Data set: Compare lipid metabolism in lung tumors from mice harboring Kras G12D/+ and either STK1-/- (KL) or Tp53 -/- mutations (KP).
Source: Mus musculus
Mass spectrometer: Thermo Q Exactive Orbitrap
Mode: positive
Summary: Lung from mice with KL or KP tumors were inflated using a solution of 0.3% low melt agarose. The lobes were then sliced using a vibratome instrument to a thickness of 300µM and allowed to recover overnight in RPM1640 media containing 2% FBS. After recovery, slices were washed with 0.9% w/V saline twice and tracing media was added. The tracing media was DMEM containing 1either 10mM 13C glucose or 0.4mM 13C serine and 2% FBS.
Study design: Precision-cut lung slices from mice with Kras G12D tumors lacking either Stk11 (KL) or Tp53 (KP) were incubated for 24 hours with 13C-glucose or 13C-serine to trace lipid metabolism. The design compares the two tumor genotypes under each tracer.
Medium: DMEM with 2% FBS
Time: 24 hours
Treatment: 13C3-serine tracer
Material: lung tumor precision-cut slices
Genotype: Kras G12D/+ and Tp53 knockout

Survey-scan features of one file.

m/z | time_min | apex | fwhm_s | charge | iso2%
796.586 | 12.90 | 6.1e7 | 6 | 1 | 28
808.667 | 12.90 | 1.7e7 | 6 | 1 | 25
1599.279 | 12.90 | 1.1e7 | 6 | 1 | 61
838.632 | 12.91 | 6.5e7 | 12 | 1 | 14
766.611 | 12.91 | 8.4e6 | 8 | 1 | 13
811.669 | 12.93 | 1.1e9 | 7 | 1 | 18
833.651 | 12.95 | 1.9e7 | 8 | 1 | 16
761.653 | 12.96 | 2.0e7 | 7 | 1 | 29
568.567 | 12.96 | 1.4e7 | 5 | - | -
570.573 | 12.96 | 8.8e6 | 6 | 1 | 6
584.525 | 12.97 | 7.8e7 | 7 | 1 | -
569.570 | 12.97 | 9.3e6 | 6 | - | -
549.488 | 13.00 | 1.2e8 | 7 | 1 | 7
831.695 | 13.00 | 1.6e7 | 7 | 1 | -
757.708 | 13.00 | 1.5e7 | 8 | 1 | 12
658.541 | 13.02 | 2.0e8 | 5 | 1 | 10
641.514 | 13.02 | 2.6e7 | 5 | 1 | 10
773.653 | 13.02 | 2.2e7 | 6 | 1 | 14
694.650 | 13.02 | 1.4e7 | 21 | 1 | -
663.496 | 13.02 | 1.3e7 | 5 | 1 | 11
623.504 | 13.02 | 1.3e7 | 5 | 1 | 9
772.586 | 13.03 | 1.2e7 | 9 | 1 | 21
970.787 | 13.04 | 3.7e7 | 15 | 1 | 24
787.670 | 13.04 | 1.8e7 | 7 | 1 | 28
920.771 | 13.06 | 1.4e8 | 15 | 1 | 21
814.632 | 13.06 | 9.6e7 | 8 | 1 | 14
870.755 | 13.06 | 2.2e7 | 15 | 1 | -
776.617 | 13.10 | 1.1e7 | 7 | 1 | 14
634.541 | 13.11 | 2.4e8 | 6 | 1 | 9
617.514 | 13.11 | 5.9e7 | 5 | 1 | 9
599.504 | 13.11 | 3.2e7 | 5 | 1 | 10
639.496 | 13.11 | 2.5e7 | 5 | 1 | 7
837.685 | 13.11 | 2.1e7 | 9 | 1 | -
704.560 | 13.12 | 1.2e7 | 6 | 1 | 11
822.602 | 13.13 | 8.4e6 | 7 | 1 | 20
929.828 | 13.13 | 1.9e7 | 20 | 1 | 29
864.649 | 13.13 | 1.2e7 | 10 | 1 | 19
746.606 | 13.14 | 5.6e7 | 7 | 1 | 7
926.818 | 13.14 | 4.0e7 | 20 | - | -
626.587 | 13.14 | 3.6e7 | 6 | 1 | 10
537.488 | 13.14 | 8.2e6 | 5 | 1 | 7
644.598 | 13.15 | 4.3e7 | 6 | 1 | 11
684.557 | 13.15 | 3.7e7 | 6 | 1 | 12
610.541 | 13.17 | 3.0e8 | 6 | 1 | 9
575.504 | 13.17 | 2.1e8 | 6 | 1 | 9
615.496 | 13.17 | 3.4e7 | 5 | 1 | -
593.514 | 13.17 | 1.4e7 | 5 | 1 | 9
799.669 | 13.18 | 6.0e7 | 13 | 1 | 13
927.821 | 13.18 | 2.6e7 | 20 | 1 | -
840.649 | 13.18 | 1.8e7 | 9 | 1 | 15
748.622 | 13.22 | 4.1e7 | 8 | 1 | 11
565.567 | 13.22 | 2.1e7 | 6 | 1 | 7
802.633 | 13.22 | 9.3e6 | 8 | 1 | 10
730.575 | 13.24 | 6.0e7 | 7 | 1 | 9
690.619 | 13.24 | 1.7e7 | 13 | 1 | 14
772.622 | 13.24 | 1.3e7 | 8 | 1 | -
660.557 | 13.25 | 7.8e7 | 6 | 1 | 10
780.591 | 13.25 | 4.7e7 | 6 | 1 | 13
643.530 | 13.25 | 1.4e7 | 6 | 1 | 14
882.792 | 13.26 | 1.2e7 | 17 | 1 | 20
824.653 | 13.27 | 2.3e7 | 8 | 1 | 16
825.685 | 13.27 | 1.0e7 | 7 | 1 | 17
603.572 | 13.28 | 1.3e7 | 5 | 1 | 7
784.667 | 13.29 | 5.7e7 | 5 | 1 | 31
568.535 | 13.29 | 1.9e7 | 5 | 1 | 8
766.656 | 13.29 | 1.7e7 | 5 | 1 | 32
636.557 | 13.30 | 7.5e7 | 6 | 1 | 9
601.519 | 13.31 | 2.8e7 | 6 | 1 | 10
732.591 | 13.31 | 1.0e7 | 5 | 1 | 12
774.638 | 13.32 | 1.9e7 | 6 | 1 | 12
804.591 | 13.32 | 1.5e7 | 6 | 1 | 12
890.664 | 13.32 | 1.2e7 | 6 | 1 | 18
809.651 | 13.33 | 1.4e7 | 6 | 1 | -
787.670 | 13.34 | 6.0e8 | 6 | 1 | 19
810.683 | 13.35 | 5.0e7 | 6 | 1 | 27
792.671 | 13.35 | 1.4e7 | 6 | 1 | 27
576.572 | 13.39 | 1.0e7 | 6 | - | -
1600.348 | 13.39 | 9.4e6 | 5 | 1 | 68
822.740 | 13.40 | 3.6e7 | 8 | 1 | 16
813.685 | 13.41 | 1.6e9 | 8 | 1 | 18
835.667 | 13.41 | 3.3e7 | 15 | 1 | 18
1626.363 | 13.41 | 2.9e7 | 5 | 1 | 61
594.582 | 13.41 | 9.4e6 | 7 | 1 | 14
790.633 | 13.46 | 2.0e7 | 8 | 1 | 12
866.664 | 13.46 | 1.1e7 | 15 | 1 | -
627.642 | 13.47 | 2.2e7 | 5 | 1 | 11
609.631 | 13.48 | 2.1e7 | 5 | 1 | 8
896.771 | 13.49 | 1.4e8 | 15 | - | -
586.541 | 13.51 | 2.2e8 | 6 | 1 | 8
551.504 | 13.52 | 5.1e8 | 6 | 1 | 8
569.514 | 13.52 | 2.0e7 | 5 | 1 | 7
591.496 | 13.53 | 2.2e7 | 6 | 1 | 10
897.774 | 13.54 | 8.6e7 | 14 | 1 | -
816.648 | 13.54 | 2.5e7 | 9 | 1 | 12
824.653 | 13.54 | 9.7e6 | 9 | 1 | -
786.683 | 13.54 | 8.4e6 | 6 | 1 | 76
903.812 | 13.58 | 4.1e7 | 21 | 1 | 28
620.598 | 13.58 | 3.1e7 | 6 | 1 | 10
900.802 | 13.58 | 3.0e7 | 19 | 1 | 29
861.823 | 13.58 | 1.0e7 | 23 | - | -
